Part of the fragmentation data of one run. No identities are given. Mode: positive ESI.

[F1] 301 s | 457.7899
121.1068 6
133.1085 7
135.1220 5
137.1027 7
147.1220 10
149.1023 34
159.1224 10
161.1403 6
173.1402 5
189.1328 8
351.1822 6
355.2664 16
389.2537 100
390.2566 7
429.2335 6
431.2696 8
447.2433 13
455.2260 5

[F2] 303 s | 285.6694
95.0933 11
105.0762 14
107.0935 10
133.1072 11
145.1075 16
147.1227 11
159.1230 19
178.1047 9
187.1116 12
196.1178 12
197.1139 13
200.1203 19
206.1194 48
215.1247 73
224.1298 100
233.1354 29
269.1101 10
271.1254 11

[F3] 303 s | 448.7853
105.0760 15
133.1082 16
135.1238 16
145.1077 15
147.1220 16
159.1234 28
161.1388 19
173.1369 15
255.2142 17
353.2495 24
355.2666 56
356.2704 17
411.2240 23
429.2326 39
445.2270 27
446.2356 43
446.4017 19
447.2445 100

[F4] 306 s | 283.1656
95.0915 15
105.0772 14
119.0916 17
133.1069 15
145.1061 16
147.1222 21
157.1069 14
159.1229 26
200.1199 23
206.1208 49
215.1246 77
223.1215 27
224.1297 100
232.1271 14
233.1349 32
235.0034 38
269.1109 14
271.1279 15

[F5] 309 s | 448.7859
95.0926 6
124.0820 9
133.1070 5
135.1230 7
145.1076 6
147.1244 7
159.1228 17
161.1389 8
173.1380 5
355.2674 25
356.2713 8
373.2794 5
411.2238 8
429.2357 29
430.2358 8
445.2260 8
446.2712 8
447.2450 100

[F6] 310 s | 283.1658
95.0928 14
105.0767 14
107.0924 11
119.0923 10
133.1061 10
145.1070 10
159.1232 16
181.0954 10
190.0993 10
196.1001 12
197.1125 13
200.1194 15
203.1071 12
206.1196 37
215.1247 70
224.1300 100
233.1351 28
235.0049 10

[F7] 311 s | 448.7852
124.0824 18
133.1073 11
135.1225 7
140.1130 12
145.1084 9
147.1222 10
159.1225 16
161.1380 9
253.1972 8
337.2570 7
355.2664 33
356.2717 9
373.2763 7
411.2249 11
429.2344 38
430.2384 10
446.2725 13
447.2439 100

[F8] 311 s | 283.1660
95.0926 12
105.0759 10
131.0917 11
133.1081 12
145.1076 12
157.1075 10
159.1228 19
190.0990 10
196.1010 13
197.1132 11
200.1187 11
203.1074 10
206.1191 40
215.1251 67
224.1303 100
233.1348 28
235.0045 13
269.1081 11

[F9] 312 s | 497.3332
103.0812 22
131.0767 100
135.1223 7
145.1063 8
149.1021 46
150.1047 8
159.1235 13
189.1343 14
203.1471 10
337.2575 15
355.2670 9
429.2317 11
447.2454 12
448.2486 12
462.2712 9
465.2554 14
466.2581 14
495.2797 13

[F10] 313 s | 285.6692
95.0933 14
105.0766 11
107.0920 9
133.1077 10
145.1084 11
147.1225 11
159.1224 15
161.1383 11
187.1092 11
196.1002 12
197.1134 13
200.1197 11
206.1197 41
209.1264 9
215.1254 68
224.1300 100
233.1350 29
271.1259 9

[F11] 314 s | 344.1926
93.0785 4
95.0928 6
121.1074 4
133.1079 4
139.0268 10
155.1490 8
187.0406 4
222.1900 41
223.1756 9
239.1514 100
240.1541 13
240.2006 8
241.1489 6
258.1541 4
263.1512 4
280.1777 8
284.1741 6
344.1902 7

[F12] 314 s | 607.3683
148.0813 2
166.0925 7
168.1083 2
271.1485 2
273.1277 1
277.2192 1
289.1601 6
291.1739 3
467.2491 5
485.2603 11
486.2654 4
535.3474 20
536.3536 7
565.2139 2
569.2438 1
583.2256 2
605.3243 2
607.3674 100

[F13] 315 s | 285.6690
93.0778 13
95.0927 18
105.0773 20
107.0919 12
119.0913 11
133.1075 16
147.1238 12
159.1228 19
187.1113 17
191.1128 13
196.1007 17
197.1119 12
200.1191 13
206.1206 45
215.1250 91
224.1300 100
233.1355 46
269.1100 13

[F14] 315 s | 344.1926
81.0777 6
85.1093 4
88.0460 7
93.0777 5
95.0928 9
119.0917 4
139.0279 11
155.1486 12
161.1391 5
187.0424 7
222.1907 42
223.1719 10
239.1506 100
240.1549 16
240.2005 10
258.1539 4
280.1773 6
344.1938 7

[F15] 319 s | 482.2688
86.1036 2
158.1025 6
160.0806 3
169.1402 3
176.1131 16
188.1495 6
241.1603 2
245.1700 4
289.1951 13
290.1990 2
317.1833 24
318.1868 4
335.1936 100
336.1962 14
337.1991 3
339.1848 2
353.2033 65
354.2066 10

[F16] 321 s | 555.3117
85.0366 17
119.0915 6
130.0556 14
133.1090 7
144.1080 10
183.0719 6
189.1696 8
218.0864 28
219.0879 7
277.0938 21
333.2078 21
428.0789 8
454.3026 7
455.3127 9
457.3285 8
553.2530 8
553.3029 8
555.3117 100

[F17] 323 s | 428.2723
85.0363 15
133.1075 6
145.1076 9
147.1225 10
159.1231 10
161.1386 8
199.1548 6
213.1682 10
227.1837 6
245.1591 6
247.1738 7
261.1903 6
287.2247 9
325.2414 6
355.2671 100
356.2707 28
373.2787 16
411.2241 9

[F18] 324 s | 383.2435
107.0919 9
135.0880 10
135.1239 11
147.1232 9
149.1017 12
151.0822 28
163.0811 22
257.1954 10
275.2039 13
292.2314 16
346.2790 42
350.3086 62
351.3144 15
363.3024 35
365.3226 11
367.3342 35
381.2693 10
383.2432 100

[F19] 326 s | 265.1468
93.0771 14
105.0763 17
107.0920 16
119.0913 12
144.0981 10
147.1224 18
149.1011 19
159.1222 16
169.0778 14
170.0838 30
176.0836 11
196.0977 16
203.1074 12
206.1192 25
215.1245 20
217.0811 11
224.1305 100
233.1369 27

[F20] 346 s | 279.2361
79.0613 28
81.0775 69
93.0779 59
95.0926 100
105.0765 51
107.0920 56
109.1080 69
119.0912 44
121.1073 58
133.1065 32
135.1231 34
145.1072 35
147.1225 40
161.1380 32
170.0828 27
217.0807 24
225.1373 73
271.1252 32

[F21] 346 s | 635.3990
337.2377 1
536.2377 1
563.3784 19
564.3828 6
565.3839 1
635.3991 100

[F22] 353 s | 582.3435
128.0560 2
146.0663 100
147.0690 13
159.1225 2
174.0602 47
175.0633 6
192.0705 62
193.0750 6
337.2543 4
355.2673 10
579.3563 4

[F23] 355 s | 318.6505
81.0786 20
95.0932 21
105.0780 21
107.0916 22
119.0916 20
121.1075 20
145.1080 28
147.1209 20
159.1219 23
204.0020 60
220.0338 21
222.0128 71
238.0426 35
240.0212 35
246.0103 27
256.0550 25
264.0238 43
282.0342 100

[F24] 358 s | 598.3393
146.0660 100
147.0688 10
162.0609 96
163.0632 10
190.0555 76
191.0588 9
208.0655 86
209.0688 13
213.1683 6
227.1486 6
227.1844 5
245.1578 5
319.2472 6
337.2574 18
355.2667 93
356.2692 30
462.2698 33
463.2728 9

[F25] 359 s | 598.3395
126.0282 4
146.0662 66
147.0701 5
162.0609 100
163.0644 9
190.0551 67
191.0592 8
208.0661 81
209.0680 12
227.1486 5
245.1579 6
319.2458 7
337.2562 16
338.2608 5
355.2665 87
356.2706 24
462.2693 26
463.2716 8

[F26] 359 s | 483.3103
149.1024 25
189.1330 9
299.1436 12
317.1833 10
333.2407 5
335.1912 33
336.1938 7
343.1327 5
353.2038 28
354.2076 5
408.1915 6
460.2058 5
465.2970 7
467.2072 22
468.2092 6
478.2208 9
481.2909 15
483.3104 100

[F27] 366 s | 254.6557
81.0769 39
93.0765 37
95.0938 42
105.0766 49
107.0922 58
109.1074 33
119.0930 40
123.0446 45
130.0527 46
133.1084 33
137.0599 38
143.0615 48
170.0847 58
177.0911 41
193.0439 30
197.1075 34
217.0787 41
225.1368 100

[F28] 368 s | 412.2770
95.0930 11
107.0924 10
109.1084 9
121.1074 9
133.1070 8
135.1227 12
147.1227 21
149.1386 12
161.1383 18
163.1541 9
215.1847 12
221.1582 9
247.1723 9
261.1888 8
275.2033 8
357.2823 100
358.2875 27
395.2287 11

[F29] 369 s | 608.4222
161.1385 3
215.1842 3
221.1587 3
247.1731 4
261.1893 3
275.2050 4
339.2718 3
357.2822 100
358.2856 29
359.2876 4
413.2369 4
431.2495 17
432.2512 6
447.2444 13
449.2603 46
450.2635 12
467.2706 18
468.2728 6

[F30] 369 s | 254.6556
79.0619 33
81.0779 36
91.0616 37
93.0770 39
95.0936 61
105.0767 38
107.0921 65
109.1082 43
119.0920 34
121.1081 33
130.0530 33
170.0825 57
177.0923 33
203.0637 40
207.0604 32
217.0779 39
225.1380 100
231.0935 34

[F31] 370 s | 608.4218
215.1853 4
247.1737 5
339.2707 4
357.2819 100
358.2855 29
359.2883 5
411.2701 3
413.2385 5
429.2325 4
431.2486 17
432.2517 6
447.2439 18
448.2483 4
449.2597 43
450.2626 13
465.2533 4
467.2708 19
468.2734 6

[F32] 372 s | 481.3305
149.1022 7
189.1322 2
191.1098 3
306.2829 8
307.2859 2
313.2170 2
335.1941 4
341.2129 3
353.2033 3
397.2725 10
398.2780 3
414.2383 2
431.2515 2
432.2491 3
437.2661 6
449.2594 2
450.2644 4
481.3306 100

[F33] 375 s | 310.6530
105.0774 9
107.0939 9
145.1075 10
147.1230 8
159.1220 12
186.0293 10
202.0230 21
204.0391 15
220.0328 29
222.0502 17
230.0173 15
238.0440 36
239.1832 8
240.0600 27
248.0276 41
266.0378 100
267.0415 10
284.0481 13

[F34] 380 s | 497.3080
131.0766 7
165.0934 2
174.0964 2
230.1238 3
266.0379 3
327.2031 3
333.2408 6
353.2098 3
367.2202 3
385.2252 3
431.2515 3
449.2667 5
461.2937 28
461.7951 15
462.2990 5
479.3159 6
495.3114 28
497.3139 100

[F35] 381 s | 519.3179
131.0775 10
145.1065 3
201.1005 3
230.1226 4
413.2393 3
431.2498 13
432.2563 4
449.2600 26
450.2636 9
467.2715 15
483.3067 31
483.8070 16
484.3092 5
489.2892 3
516.3731 10
517.3553 28
517.3889 30
519.3194 100

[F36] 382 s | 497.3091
131.0784 5
159.1230 3
165.0932 3
179.0764 3
331.2257 3
333.2476 5
367.2211 6
431.2456 3
433.2763 3
449.2609 4
461.2958 21
461.7966 9
462.2962 4
479.3165 4
480.3179 3
481.3242 3
495.3099 47
497.3153 100

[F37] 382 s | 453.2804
81.0762 8
100.0841 15
109.1081 12
119.0927 14
145.1057 9
147.1205 15
149.1006 9
149.1402 11
159.1244 9
201.1012 10
357.2863 10
397.3130 19
413.2427 8
415.2864 18
415.3222 12
417.2735 9
450.4105 15
453.2787 100

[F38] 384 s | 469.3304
81.0789 6
85.0354 5
107.0933 4
109.1077 4
119.0938 3
121.1095 4
133.1074 5
151.0817 2
159.1232 5
171.1230 3
175.1525 3
205.1278 2
221.1565 2
449.2591 7
466.3529 4
467.2739 7
467.3158 18
469.3314 100

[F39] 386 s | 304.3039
58.0761 3
91.0616 100
92.0663 10
95.0925 5
105.0749 2
107.0904 4
119.0919 2
133.1074 2
135.1236 4
149.0180 2
156.0436 3
159.1280 2
168.0835 3
212.2423 89
213.2437 15
225.1436 3
269.1120 4
304.3044 68

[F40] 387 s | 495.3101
121.1069 9
131.0787 7
135.1235 6
147.1223 7
149.1010 10
165.0963 6
188.1467 17
222.1323 35
223.1363 7
327.2004 6
335.2180 21
367.2253 6
411.2520 9
432.2534 6
449.2614 12
481.3318 8
493.2939 23
495.3090 100

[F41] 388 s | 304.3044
91.0614 90
92.0656 5
95.0905 2
131.0087 2
149.0186 3
149.0742 2
159.1262 2
212.2427 100
213.2453 11
304.3034 71

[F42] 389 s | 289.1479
105.0762 5
159.1212 4
191.0765 2
209.0879 2
218.0587 7
233.0851 100
234.0909 11
289.1458 11

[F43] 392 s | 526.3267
131.0766 10
132.0803 2
133.1037 1
135.1192 2
142.0331 6
165.0963 4
181.0851 2
194.1138 2
201.1025 6
223.1332 2
230.1229 4
259.1393 2
490.3156 31
490.8195 21
491.3176 8
523.2792 2
523.3668 1
526.3251 100

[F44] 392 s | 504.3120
105.0772 2
117.0985 2
131.0765 10
149.1027 2
194.1116 4
201.1028 6
205.1276 2
223.1321 4
230.1226 5
259.1405 4
385.2252 2
468.3038 30
468.8015 21
469.3030 7
484.3419 2
501.3542 21
502.3647 13
504.3125 100

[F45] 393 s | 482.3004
103.0820 4
121.1106 3
131.0780 12
147.1211 4
149.1033 10
175.1534 3
189.1324 6
201.1004 7
259.1434 4
308.2996 4
411.3285 3
446.2874 23
446.7888 15
447.2931 7
463.2883 4
479.2890 6
480.2834 7
482.3000 100

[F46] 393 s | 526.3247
117.0994 2
131.0765 11
142.0318 6
147.1222 2
165.0968 4
174.0961 2
181.0863 3
201.0992 5
230.1243 3
259.1429 2
490.3156 40
490.8191 22
491.3173 11
491.8214 2
523.3005 2
523.3320 2
524.2989 2
526.3255 100

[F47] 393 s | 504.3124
95.0924 3
103.0820 2
131.0763 13
145.0761 2
159.1233 2
201.1029 5
230.1170 3
259.1422 3
403.2458 2
468.3024 26
468.8031 22
469.3039 5
483.3013 2
483.3489 2
487.3208 2
501.3571 14
502.3645 12
504.3121 100

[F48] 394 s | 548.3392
103.0849 2
131.0772 12
133.0934 2
180.0825 1
181.0894 2
194.1138 3
201.1025 3
223.1313 3
230.1214 4
259.1441 3
335.1941 2
512.3275 32
512.8310 20
513.3293 7
513.8312 2
545.3564 5
546.3588 4
548.3378 100

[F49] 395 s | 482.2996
105.0775 3
107.0913 3
121.1073 4
131.0775 6
149.1001 7
165.0910 3
189.1330 3
201.1014 4
308.2983 6
333.2454 3
446.2899 16
446.7908 10
447.2952 3
453.3024 3
463.2898 4
479.2795 8
480.2981 5
482.2998 100

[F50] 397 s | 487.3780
93.0776 1
107.0923 2
145.1046 2
147.1224 4
149.1035 4
159.1255 2
187.1552 2
225.1739 2
255.1763 2
369.1985 2
441.3391 2
453.2708 2
453.7767 2
467.3270 2
484.3135 17
485.2795 3
485.3186 12
487.3779 100

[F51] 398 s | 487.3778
93.0774 1
95.0914 2
107.0930 1
109.1066 2
121.1055 2
133.1041 2
147.1220 3
149.0992 3
159.1218 3
189.1302 2
234.1635 2
423.3321 2
441.3371 4
484.3131 16
484.3482 12
485.3242 10
485.3596 7
487.3769 100

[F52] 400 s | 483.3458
119.0915 1
145.1055 1
147.1236 1
149.1034 1
149.1394 1
161.1409 1
189.1316 1
308.3042 1
333.2424 1
334.2464 1
335.1927 1
441.3365 1
446.2863 1
463.2845 1
464.2772 1
465.3389 1
481.3306 28
483.3466 100

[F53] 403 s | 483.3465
149.1027 1
333.2476 1
464.2894 1
480.2761 2
481.3299 10
483.3466 100

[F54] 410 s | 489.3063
121.1095 2
122.0333 6
130.0550 3
131.0762 2
147.1240 3
151.0811 2
159.1241 2
259.1448 2
355.2197 2
375.1969 2
433.2408 2
453.2974 7
453.7971 6
454.2998 2
486.3632 12
487.2350 2
487.3778 33
489.3063 100

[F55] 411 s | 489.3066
81.0779 2
91.0593 2
117.0993 2
122.0337 5
131.0752 2
149.1351 2
164.0440 2
189.1236 2
199.1541 2
317.1553 2
375.2052 3
433.2342 3
453.2939 8
453.8000 4
460.3046 2
486.3671 9
487.3776 42
489.3063 100

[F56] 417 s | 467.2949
85.0375 3
107.0922 3
149.1021 14
150.1066 4
165.0961 3
175.1173 3
189.1330 12
289.1358 3
292.3043 3
331.1823 3
337.2146 3
355.2181 5
389.2133 3
427.2879 4
431.2796 3
465.2505 3
465.3013 26
467.2961 100

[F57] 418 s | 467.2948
81.0772 6
105.0759 3
107.0936 4
121.1051 3
133.1090 4
149.1026 22
151.1184 3
175.1196 3
189.1321 13
203.0988 4
223.1158 4
226.1489 3
301.1820 3
355.2235 4
427.2818 6
438.2883 4
465.3004 21
467.2970 100

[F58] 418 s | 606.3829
131.0768 15
189.1206 2
199.0277 2
201.0990 2
230.1215 2
259.1438 4
317.2129 1
327.1768 2
337.2053 2
355.2191 3
363.2046 1
570.3708 21
570.8712 18
571.3748 5
571.8764 3
603.3948 5
604.4245 2
606.3793 100

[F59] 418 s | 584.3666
103.0813 1
117.0984 2
131.0767 15
201.0995 2
230.1229 3
242.2882 1
259.1462 3
288.1619 1
355.2693 1
369.3524 1
519.3325 1
548.3559 27
548.8575 18
549.3574 6
549.8674 2
581.3190 1
581.3725 1
584.3669 100

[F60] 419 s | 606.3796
103.0810 2
131.0764 18
133.0927 1
199.0252 2
201.0981 2
230.1212 2
259.1443 2
288.1625 1
327.1765 1
355.2220 1
385.2218 1
403.2332 1
570.3693 33
570.8704 20
571.3716 10
571.8751 2
603.3846 3
606.3792 100

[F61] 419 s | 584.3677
103.0824 2
117.0975 2
131.0764 14
132.0823 1
141.0244 1
146.0645 1
181.0877 1
201.1013 2
230.1218 2
259.1431 1
519.3325 1
537.3465 1
548.3549 26
548.8594 19
549.3591 6
549.8596 2
582.4003 1
584.3661 100

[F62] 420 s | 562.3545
103.0818 2
117.0965 1
131.0763 13
133.1068 1
159.1233 1
161.1394 2
175.1389 1
201.1011 4
230.1231 3
259.1425 3
353.2503 1
371.2561 1
526.3432 30
526.8438 19
527.3449 7
527.8482 2
559.3368 1
562.3532 100

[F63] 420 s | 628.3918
89.0662 2
103.0813 2
115.0816 2
117.0953 2
131.0768 13
133.0932 2
135.1215 1
175.1405 2
201.1021 2
259.1389 2
351.1855 2
369.1979 4
592.3829 16
592.8865 12
593.3855 7
593.8877 2
625.3696 3
628.3923 100

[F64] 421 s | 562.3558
89.0666 1
95.0934 1
103.0834 2
117.0989 3
131.0767 12
147.1214 1
175.1388 2
201.1007 1
230.1212 2
259.1444 2
353.2517 1
526.3421 28
526.8437 16
527.3460 5
527.8475 1
559.3190 1
559.3579 2
562.3531 100

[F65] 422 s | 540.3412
103.0828 2
117.0988 2
131.0766 10
160.0633 1
175.1380 1
201.1004 3
223.1326 1
230.1201 2
243.2931 1
259.1437 3
288.1589 1
504.3296 22
504.8323 14
505.3316 7
505.8354 1
537.3352 1
538.4390 2
540.3398 100

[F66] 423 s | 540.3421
103.0827 1
117.0983 2
131.0759 5
132.1075 1
153.0747 1
175.1384 1
201.1005 1
230.1237 1
242.2891 2
259.1389 1
504.3303 14
504.8341 9
505.3325 4
505.8336 1
511.3419 2
511.8378 1
538.4395 1
540.3401 100

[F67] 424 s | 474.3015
109.1086 2
131.0754 5
133.1074 3
147.1257 3
149.0992 3
152.0376 3
165.0965 5
175.1563 2
181.0915 3
194.1107 5
201.0073 3
201.1025 4
223.1294 3
230.1235 6
438.2911 45
438.7948 28
439.2936 7
474.3018 100

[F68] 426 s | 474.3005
95.0935 2
123.1226 2
131.0764 2
135.1217 2
149.1034 4
161.1416 2
165.0954 6
181.0856 3
191.1095 2
201.1009 5
230.1222 4
403.2250 2
429.2872 2
438.2915 29
438.7931 19
439.2934 5
471.3528 2
474.3014 100

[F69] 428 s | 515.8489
103.0468 48
117.0983 40
131.0752 34
175.1374 36
317.1625 39
371.2381 27
375.2098 39
433.2449 46
482.3174 100
489.3269 97
489.8234 23
491.2859 28
513.2850 33
513.3182 70
513.3619 96
514.2656 41
514.3077 47
514.3432 59

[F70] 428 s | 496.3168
87.0529 3
116.0770 3
117.0974 2
121.1058 2
124.0471 2
135.1222 2
149.1024 2
175.1346 2
447.2751 2
449.2583 2
460.3040 3
460.8082 6
467.3125 6
467.8180 2
493.2928 2
493.3272 2
494.3137 3
496.3138 100

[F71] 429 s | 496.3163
108.0944 1
116.0767 5
122.0327 1
147.1230 1
155.0161 1
201.0997 1
289.1326 1
389.2166 2
411.2972 1
447.2840 1
460.2993 2
467.3136 4
467.8191 3
468.3108 1
493.3083 2
493.3347 2
494.3065 2
496.3150 100

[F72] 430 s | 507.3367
84.9695 3
103.0465 4
184.0802 4
266.1785 3
441.3098 4
449.3457 3
458.3436 3
459.3148 9
467.3497 4
469.3021 3
474.3029 4
477.3261 16
487.3121 12
491.2888 5
504.2981 10
504.3514 4
504.8022 5
505.3219 100

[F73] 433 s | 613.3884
103.0835 3
117.0968 2
131.0766 14
175.1393 1
189.1189 1
230.1231 3
259.1447 2
317.2148 2
327.1794 2
403.2348 2
577.3765 22
577.8787 13
578.3832 8
578.8790 1
610.3582 1
611.3531 1
611.4062 1
613.3881 100

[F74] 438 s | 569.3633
103.0457 1
103.0807 1
117.0982 2
131.0769 2
165.0963 1
175.1391 1
313.2036 1
361.1831 1
419.2354 1
477.2751 1
533.3506 4
533.8551 3
534.3490 1
535.3063 1
540.3558 2
540.8604 1
541.3665 1
569.3615 100

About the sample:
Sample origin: Mus musculus
MS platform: impact
Run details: infection phase: post; extract: 50% methanol; health: Chagas disease (infected); material: feces; latitude and longitude as deposited: 32.84 N, 117.26 W; treatment: Trypanosoma cruzi infection (CL+Luc); time: day 14 post-infection; method: LC-MS C18 positive ESI, maXis Impact
Repository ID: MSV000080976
